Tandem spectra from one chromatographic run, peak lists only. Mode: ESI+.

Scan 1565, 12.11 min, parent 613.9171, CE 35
358.258|999
572.541|774
525.513|759
559.642|759
580.068|622
356.137|590
577.662|409
498.147|323
541.745|214
532.927|186

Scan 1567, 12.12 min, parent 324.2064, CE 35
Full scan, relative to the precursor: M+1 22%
268.114|999
279.129|46

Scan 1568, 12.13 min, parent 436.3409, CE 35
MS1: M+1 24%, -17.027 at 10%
390.912|999

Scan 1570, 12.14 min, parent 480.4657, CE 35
462.234|999
439.678|181
435.748|137
300.895|76
444.764|76
318.901|76
316.191|73
425.254|69

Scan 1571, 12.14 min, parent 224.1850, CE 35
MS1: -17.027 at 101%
207.003|999
182.877|747
208.018|316
177.997|45

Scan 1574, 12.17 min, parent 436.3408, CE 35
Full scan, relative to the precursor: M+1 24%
390.930|999

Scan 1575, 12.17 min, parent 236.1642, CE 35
165.981|999
151.008|78
221.062|40

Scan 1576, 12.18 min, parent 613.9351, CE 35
533.774|999
504.979|479
356.217|262
597.030|245
357.288|150
358.724|149

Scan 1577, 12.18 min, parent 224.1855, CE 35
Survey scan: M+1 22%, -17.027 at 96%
207.067|999
182.892|681
208.102|280
178.052|94
200.890|44

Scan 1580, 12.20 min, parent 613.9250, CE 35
413.037|999
418.063|804
221.193|665
359.203|497
575.871|403
357.131|375
568.302|329
596.041|295

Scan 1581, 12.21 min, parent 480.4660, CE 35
451.879|999
434.930|672
442.804|585
444.893|581
462.924|543
438.770|514
443.538|456
462.203|371
424.803|324
439.787|215
455.948|210
441.772|201
454.888|186
381.942|171
457.836|99

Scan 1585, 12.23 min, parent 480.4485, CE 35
462.094|999
433.968|330
443.939|215
399.107|122
400.189|108
181.193|108
435.492|108
444.759|91
463.449|88
260.281|66
373.118|66

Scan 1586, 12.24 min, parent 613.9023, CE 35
491.020|999
568.030|866

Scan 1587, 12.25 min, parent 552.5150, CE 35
493.061|999
371.028|700
533.627|578
270.177|385
489.323|329
510.269|303
511.496|250
472.487|192

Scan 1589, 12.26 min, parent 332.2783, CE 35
290.893|999
255.041|757
314.228|637
278.195|501
243.135|366
306.865|282
285.989|274
274.012|164
296.033|155
246.987|155
299.930|129
254.284|112
197.772|103
287.091|103
171.974|94
219.889|94
159.111|86
269.081|68

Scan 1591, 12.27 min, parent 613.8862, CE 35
491.238|999
591.256|739
356.979|589

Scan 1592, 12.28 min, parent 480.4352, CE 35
461.905|999
438.861|890
463.346|387
384.173|362
436.743|321
406.186|259
372.716|225
211.260|171
420.884|129
419.034|121
391.112|77
435.211|77

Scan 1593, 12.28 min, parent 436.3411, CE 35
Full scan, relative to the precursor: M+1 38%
392.077|999
390.986|208
321.166|53
412.043|49
400.745|41
413.995|36

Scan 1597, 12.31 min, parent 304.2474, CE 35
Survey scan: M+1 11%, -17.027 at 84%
286.860|999
199.140|123
262.903|111
285.905|96
262.150|30

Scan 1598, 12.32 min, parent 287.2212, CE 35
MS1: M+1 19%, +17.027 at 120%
269.294|999
174.902|287
222.965|271
111.020|221
225.077|214
163.045|200
185.083|181
198.925|178
270.322|167
177.219|163
227.114|155
187.012|155
259.195|145
271.042|112
228.113|89
160.978|83
255.019|76
244.932|75
241.050|74
173.167|72
215.131|71
251.102|70
246.033|67
135.056|66
191.181|57
210.904|55
213.178|55
124.988|52
108.974|49
272.958|48
188.927|39
121.076|37
202.896|37
157.078|37
171.221|33

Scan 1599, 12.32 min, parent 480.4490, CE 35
439.083|999
462.424|592
195.978|571
433.277|530
469.196|420
421.071|321
426.260|295
416.963|293
153.116|240

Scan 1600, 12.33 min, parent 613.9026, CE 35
597.444|999
572.221|941
267.295|880
568.105|705
577.906|586

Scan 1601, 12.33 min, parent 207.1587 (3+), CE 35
151.005|999
133.015|459
145.068|314
88.956|216
189.236|97
107.049|43
165.924|42

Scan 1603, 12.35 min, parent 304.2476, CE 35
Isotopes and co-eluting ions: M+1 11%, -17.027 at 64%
286.808|999
285.958|372
198.863|178
262.876|115
263.820|33

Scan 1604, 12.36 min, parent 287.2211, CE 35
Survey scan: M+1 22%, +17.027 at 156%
269.150|999
259.218|568
225.021|548
174.978|460
223.045|300
270.050|241
270.867|233
245.763|207
177.004|202
189.028|200
149.035|187
110.963|163
241.935|143
163.119|132
123.142|130
272.747|121
248.866|118
271.990|99
98.874|97
205.253|84
185.117|78
125.139|77
199.212|76
183.193|73
247.020|68
200.057|65
251.054|65
244.183|63
260.106|60
265.123|60
202.053|43
190.787|41
201.207|38
227.066|35
262.885|35
171.867|33

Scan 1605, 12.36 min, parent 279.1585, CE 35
204.864|999
149.045|294
261.140|91
166.986|58
237.936|32
221.197|31

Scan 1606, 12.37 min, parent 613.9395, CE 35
541.747|999
475.129|707
577.767|455
572.494|434
579.880|352
358.193|201
583.665|201
597.065|180

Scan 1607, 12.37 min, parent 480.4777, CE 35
461.776|999
439.989|733
349.936|639
463.510|340
420.732|287
464.301|283
382.800|264
444.063|207
395.193|189
441.863|188

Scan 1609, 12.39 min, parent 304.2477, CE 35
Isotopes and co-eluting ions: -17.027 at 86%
286.906|999
286.009|208
262.822|161
199.168|61
263.801|42
259.118|42
280.805|31

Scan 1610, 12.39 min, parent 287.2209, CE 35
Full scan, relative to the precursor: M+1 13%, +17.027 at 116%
269.259|999
174.917|518
224.911|368
199.032|198
228.238|180
160.972|177
186.982|172
245.915|171
222.961|150
269.972|150
111.078|145
241.005|138
231.227|129
201.124|127
227.157|125
251.288|100
148.900|94
213.132|85
245.074|82
209.154|82
272.153|75
229.242|75
207.053|73
215.122|72
135.068|68
242.031|66
272.929|63
243.895|59
191.177|56
170.010|51
210.778|51
274.229|48
200.034|46
112.122|46
119.114|39
205.215|36

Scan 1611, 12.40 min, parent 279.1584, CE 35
204.896|999
149.009|269
261.138|63
166.907|40

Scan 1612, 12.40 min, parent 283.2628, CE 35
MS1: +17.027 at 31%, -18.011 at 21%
265.206|999
247.277|419
135.077|291
149.134|160
94.925|153
108.961|134
267.128|126
241.117|114
177.197|84
121.103|80
97.032|77
191.203|72
163.165|66
151.133|63
122.934|58
169.046|52
268.128|52
181.164|49
81.004|45
185.086|44
237.106|41
213.043|38
137.035|35
107.016|33
195.150|32
138.951|32
83.018|31
226.922|31

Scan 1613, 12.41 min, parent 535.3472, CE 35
519.270|999
281.051|309
267.060|169
284.879|32

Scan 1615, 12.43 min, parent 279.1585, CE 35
204.807|999
148.985|285
261.152|67
166.921|56
238.033|47

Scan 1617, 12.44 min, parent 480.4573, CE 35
461.900|999
445.118|329
439.055|295
368.217|269
319.025|216
463.666|182
391.177|102
462.783|91
422.243|79

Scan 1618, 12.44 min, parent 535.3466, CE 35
519.345|999
281.051|586
267.138|245
298.674|42
265.158|30

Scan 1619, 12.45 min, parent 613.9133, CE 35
572.839|999
596.160|980
578.059|466
372.937|361
267.163|308
522.256|206
479.259|172
357.011|172

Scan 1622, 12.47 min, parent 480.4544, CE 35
462.797|999
441.919|943
437.361|781
400.826|721
286.864|637
439.771|536
467.854|518
438.934|412
375.985|370
311.780|370
443.942|362
463.845|345
445.052|296
392.722|294
387.136|270

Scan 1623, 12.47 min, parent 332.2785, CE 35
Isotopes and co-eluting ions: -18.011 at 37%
314.090|999
323.709|275
290.910|260
255.019|260
113.081|195
140.898|156
296.821|147
314.927|126
254.081|119
272.955|119
273.893|108
253.017|104
279.303|94
227.001|91
275.885|89
177.977|81
98.943|75
169.051|75
171.194|72
236.097|71
272.103|62
269.167|57
260.069|57
211.266|53
289.734|53
308.872|43
278.338|38
304.860|34

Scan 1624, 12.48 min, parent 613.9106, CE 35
357.044|999
596.801|695
535.449|592
485.999|487
578.104|418

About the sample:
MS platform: LTQ-FT (Thermo Fisher Scientific)
Sample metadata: blank injection
Project: LC-MS analysis of parsley
